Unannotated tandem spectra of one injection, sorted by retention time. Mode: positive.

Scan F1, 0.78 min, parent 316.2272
TOP, over 60% | 316.2286
LOW, up to 5% | 229.1828

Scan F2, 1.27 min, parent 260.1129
TOP, over 60% | 214.1073 / 260.1099
HIGH, 25 to 60% | 152.0704 / 224.0915
MID, 5 to 25% | 122.0598 / 136.0756 / 154.0862 / 160.0969 / 164.0704 / 168.0662 / 180.0650 / 182.0811 / 184.0961 / 186.0761 / 196.0955 / 200.0916 / 210.0757 / 212.0915 / 242.1012 / 245.0890
LOW, up to 5% | 125.0591 / 150.0545

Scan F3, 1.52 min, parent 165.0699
TOP, over 60% | 165.0695
LOW, up to 5% | 95.0492 / 95.0857 / 105.0698 / 109.0649 / 119.0490 / 119.0858 / 123.0441 / 123.0807 / 137.0599 / 137.0707 / 137.0959 / 141.0659 / 147.0442 / 147.0802

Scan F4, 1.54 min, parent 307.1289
TOP, over 60% | 307.1323
HIGH, 25 to 60% | 289.1209
MID, 5 to 25% | 245.1303 / 247.1095 / 261.1250 / 262.1093 / 263.1408 / 289.0866 / 289.1567
LOW, up to 5% | 159.0802 / 173.0970 / 191.1075 / 201.0917 / 215.1075 / 218.1188 / 234.1124 / 244.0982 / 246.1143 / 261.0908 / 275.1050 / 275.1451 / 279.1378

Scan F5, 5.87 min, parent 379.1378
TOP, over 60% | 316.1184
HIGH, 25 to 60% | 274.1081
MID, 5 to 25% | 288.1251 / 302.1108 / 302.1411 / 316.1569 / 320.1522 / 334.1347 / 334.1650 / 344.1532 / 348.1478 / 362.1266 / 362.1650 / 362.2012
LOW, up to 5% | 196.0971 / 260.1294 / 288.1612 / 303.1351 / 306.1361 / 344.1192 / 348.1110 / 352.1421

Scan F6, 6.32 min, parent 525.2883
TOP, over 60% | 439.2525

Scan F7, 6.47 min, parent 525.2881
TOP, over 60% | 525.3058
MID, 5 to 25% | 525.1910 / 525.2273
LOW, up to 5% | 524.2849 / 525.3867

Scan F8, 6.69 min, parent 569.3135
TOP, over 60% | 206.4773

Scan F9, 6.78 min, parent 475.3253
TOP, over 60% | 475.3254
MID, 5 to 25% | 475.2709
LOW, up to 5% | 474.2940 / 475.2408

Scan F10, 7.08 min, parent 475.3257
TOP, over 60% | 458.2787

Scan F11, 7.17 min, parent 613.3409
TOP, over 60% | 613.3661
MID, 5 to 25% | 613.2159 / 613.2651
LOW, up to 5% | 612.3444 / 613.4643

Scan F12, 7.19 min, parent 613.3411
TOP, over 60% | 104.1072

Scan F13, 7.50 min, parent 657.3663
TOP, over 60% | 104.1067
HIGH, 25 to 60% | 132.1014 / 182.8387 / 184.0737 / 345.3385 / 353.8812 / 379.0439 / 451.8499 / 469.3728 / 531.3330 / 607.8644

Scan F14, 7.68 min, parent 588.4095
TOP, over 60% | 588.4332
MID, 5 to 25% | 588.2933 / 588.3383
LOW, up to 5% | 588.5261

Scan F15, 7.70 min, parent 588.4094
TOP, over 60% | 104.1075

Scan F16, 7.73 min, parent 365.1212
TOP, over 60% | 365.1262
MID, 5 to 25% | 109.0653 / 201.0914 / 213.0921 / 217.0872 / 241.1233 / 245.1185 / 259.1080 / 259.1347 / 287.1322 / 291.1360 / 301.1471 / 305.1494 / 319.1602 / 333.1487 / 346.2118 / 347.1593
LOW, up to 5% | 163.0757 / 173.0964 / 215.1077 / 217.1230 / 227.1084

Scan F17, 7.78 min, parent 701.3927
TOP, over 60% | 701.4284
MID, 5 to 25% | 701.2413 / 701.3045 / 701.5440

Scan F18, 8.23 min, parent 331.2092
TOP, over 60% | 331.2116
LOW, up to 5% | 114.0914 / 214.1597 / 229.1826 / 271.1292 / 299.9023

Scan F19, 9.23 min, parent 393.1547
TOP, over 60% | 393.1595
MID, 5 to 25% | 157.1019 / 185.0967 / 191.1078 / 199.1135 / 201.0924 / 213.0919 / 217.1236 / 227.1085 / 231.1027 / 241.1220 / 245.1186 / 255.1030 / 269.1198 / 273.1150 / 287.1316 / 297.1153 / 301.1150 / 315.1272 / 329.1472 / 333.1412 / 361.1372

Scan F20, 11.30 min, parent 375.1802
TOP, over 60% | 375.1774
HIGH, 25 to 60% | 303.9794
MID, 5 to 25% | 199.1117 / 211.1107 / 213.1264 / 215.1063 / 227.1070 / 241.0858 / 241.1221 / 251.1427 / 255.1001 / 255.1385 / 269.1184 / 269.1531 / 283.1333 / 287.1293 / 297.1130 / 297.1487 / 315.1287 / 315.1598 / 329.1760 / 357.1733

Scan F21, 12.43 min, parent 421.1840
TOP, over 60% | 421.1870
HIGH, 25 to 60% | 193.0498 / 305.1008
MID, 5 to 25% | 149.0234 / 217.0860 / 261.1125 / 305.0649 / 306.1017
LOW, up to 5% | 69.0696 / 107.0852 / 111.0439 / 139.0730 / 143.0339 / 207.0648 / 255.1369 / 269.1170 / 283.1333 / 297.1133 / 301.1447 / 311.1283 / 315.1232 / 325.1447

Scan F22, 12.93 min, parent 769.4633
TOP, over 60% | 709.4760
HIGH, 25 to 60% | 691.4641
MID, 5 to 25% | 248.2019 / 255.1130 / 673.4478 / 681.7662 / 692.4694 / 709.3529 / 710.4791 / 751.4933
LOW, up to 5% | 64.0542 / 140.1071 / 163.8918 / 166.9207 / 237.0770 / 299.1688 / 302.7785 / 413.8062 / 497.2675 / 506.3280 / 596.2961 / 655.4319

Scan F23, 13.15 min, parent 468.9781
TOP, over 60% | 468.9789
HIGH, 25 to 60% | 174.0679
MID, 5 to 25% | 169.0135 / 175.0758 / 186.0163 / 326.9517
LOW, up to 5% | 300.9725 / 324.0634 / 327.0499 / 341.0659 / 342.0733

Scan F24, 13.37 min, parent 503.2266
TOP, over 60% | 81.0697 / 107.0859 / 133.1014 / 149.0967 / 342.2668
HIGH, 25 to 60% | 95.0856 / 119.0857 / 121.0649 / 121.1013 / 161.0963 / 217.1220

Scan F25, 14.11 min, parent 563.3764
TOP, over 60% | 104.1074 / 184.0733
HIGH, 25 to 60% | 150.1438 / 193.0501

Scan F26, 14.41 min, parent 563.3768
TOP, over 60% | 184.0738
HIGH, 25 to 60% | 104.1075 / 185.0786 / 193.0495

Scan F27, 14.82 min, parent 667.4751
TOP, over 60% | 209.0782 / 463.3761 / 649.4919
HIGH, 25 to 60% | 464.3783 / 553.4261 / 650.4945
MID, 5 to 25% | 130.9994 / 139.1741 / 165.0525 / 172.0584 / 215.9271 / 266.8631 / 268.2624 / 386.8440 / 413.7566 / 465.3672 / 489.4023 / 614.7222 / 620.6620 / 631.4825 / 649.3881 / 662.7405

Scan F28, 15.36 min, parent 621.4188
TOP, over 60% | 104.1067

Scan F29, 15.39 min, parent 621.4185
TOP, over 60% | 104.1069 / 149.0225 / 184.0729 / 193.0484

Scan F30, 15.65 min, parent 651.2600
TOP, over 60% | 336.1214 / 337.1248 / 338.1274

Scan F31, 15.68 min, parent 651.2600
TOP, over 60% | 336.1208 / 337.1241 / 338.1268

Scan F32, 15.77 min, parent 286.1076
TOP, over 60% | 271.1137

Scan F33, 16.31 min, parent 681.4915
TOP, over 60% | 223.0931 / 463.3838 / 553.4238
HIGH, 25 to 60% | 113.1549 / 404.7982 / 437.3528 / 495.8427

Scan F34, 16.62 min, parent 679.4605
TOP, over 60% | 165.0909

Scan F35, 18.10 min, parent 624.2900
TOP, over 60% | 526.3114
HIGH, 25 to 60% | 156.1018 / 508.3010
MID, 5 to 25% | 184.0732 / 434.2637 / 452.2722 / 490.2906 / 525.3155 / 526.2455
LOW, up to 5% | 110.0962 / 147.1164 / 416.2528 / 507.3060 / 526.2122

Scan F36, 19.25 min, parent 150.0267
TOP, over 60% | 150.0270
MID, 5 to 25% | 122.0318
LOW, up to 5% | 65.0384 / 66.0417 / 94.0370 / 112.0477 / 121.0284

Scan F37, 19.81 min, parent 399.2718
TOP, over 60% | 399.2765
LOW, up to 5% | 341.2667 / 342.2706

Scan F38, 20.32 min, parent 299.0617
TOP, over 60% | 81.0695 / 95.0854 / 107.0854 / 109.1012 / 119.0853 / 123.1168 / 161.0966 / 211.1118 / 239.1070 / 239.1426 / 243.1380 / 284.1190

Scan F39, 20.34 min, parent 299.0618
TOP, over 60% | 173.1310 / 225.1274 / 239.1425 / 239.1791 / 253.1581 / 281.1544 / 281.1915 / 284.1192 / 284.1547
HIGH, 25 to 60% | 54.0703 / 107.0850 / 109.1008 / 143.0853 / 147.0804 / 169.0995 / 172.1610 / 173.0960 / 211.1114 / 215.1069 / 243.1383 / 269.0285 / 287.9992

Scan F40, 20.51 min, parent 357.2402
TOP, over 60% | 357.2427
MID, 5 to 25% | 93.0700 / 95.0860 / 107.0860 / 109.1014 / 113.8396 / 121.0650 / 123.1177 / 131.0861 / 133.1017 / 135.0807 / 142.9622 / 145.1014 / 149.0965 / 159.0821 / 161.0964 / 177.1646 / 297.2261 / 325.2186 / 348.0229 / 348.0610

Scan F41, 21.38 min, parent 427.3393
TOP, over 60% | 427.3399
LOW, up to 5% | 81.0697 / 95.0855 / 107.0853 / 109.1011 / 119.0854 / 121.1010 / 124.9503 / 133.1009 / 135.1163 / 149.1327 / 159.1162 / 161.0953 / 173.0954 / 200.1231 / 243.2142 / 297.2226 / 312.9618 / 406.2910 / 412.1727 / 418.4763 / 424.4825

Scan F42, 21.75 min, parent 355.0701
TOP, over 60% | 91.0573
HIGH, 25 to 60% | 268.9787 / 285.0102 / 303.0207
MID, 5 to 25% | 73.0476 / 114.0734 / 286.9895 / 304.9995 / 355.0652
LOW, up to 5% | 93.0365 / 109.0680 / 267.0000

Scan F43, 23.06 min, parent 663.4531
TOP, over 60% | 439.2029 / 495.2654
HIGH, 25 to 60% | 383.1401
MID, 5 to 25% | 495.2073 / 551.3458
LOW, up to 5% | 327.0782 / 439.1536 / 495.1758

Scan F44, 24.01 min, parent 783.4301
TOP, over 60% | 555.2397
HIGH, 25 to 60% | 270.9859 / 329.0277
MID, 5 to 25% | 273.1800 / 288.9993 / 555.1547
LOW, up to 5% | 104.1072 / 307.2237

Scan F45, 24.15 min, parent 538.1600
TOP, over 60% | 167.0554 / 299.0619 / 301.0593
HIGH, 25 to 60% | 91.0572 / 300.0630 / 346.9739
MID, 5 to 25% | 149.0450 / 168.0544 / 169.0518 / 223.0637 / 225.0431 / 239.0949 / 240.0969 / 241.0933 / 281.0522 / 285.0296 / 344.9737 / 345.9775 / 361.0259 / 417.0403
LOW, up to 5% | 283.0525 / 360.0359

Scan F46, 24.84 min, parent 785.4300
TOP, over 60% | 557.2401
HIGH, 25 to 60% | 198.9746 / 273.1806 / 556.2427
MID, 5 to 25% | 270.9866 / 271.9892 / 272.9829 / 274.1839 / 329.0282 / 330.0302 / 331.0256 / 555.2219 / 557.1140 / 557.1534
LOW, up to 5% | 176.9931 / 200.9609 / 216.9858 / 275.1866 / 288.9990 / 290.9957 / 321.1831 / 556.1566

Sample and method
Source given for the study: environmental samples
MS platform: Q Exactive
Preparation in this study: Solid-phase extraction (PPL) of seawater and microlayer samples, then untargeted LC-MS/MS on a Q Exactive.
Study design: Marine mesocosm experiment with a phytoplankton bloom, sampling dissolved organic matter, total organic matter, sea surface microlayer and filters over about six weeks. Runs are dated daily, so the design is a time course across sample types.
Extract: solid-phase extraction (PPL)
Setting: seaspray mesocosm
Material: total organic matter
Dataset: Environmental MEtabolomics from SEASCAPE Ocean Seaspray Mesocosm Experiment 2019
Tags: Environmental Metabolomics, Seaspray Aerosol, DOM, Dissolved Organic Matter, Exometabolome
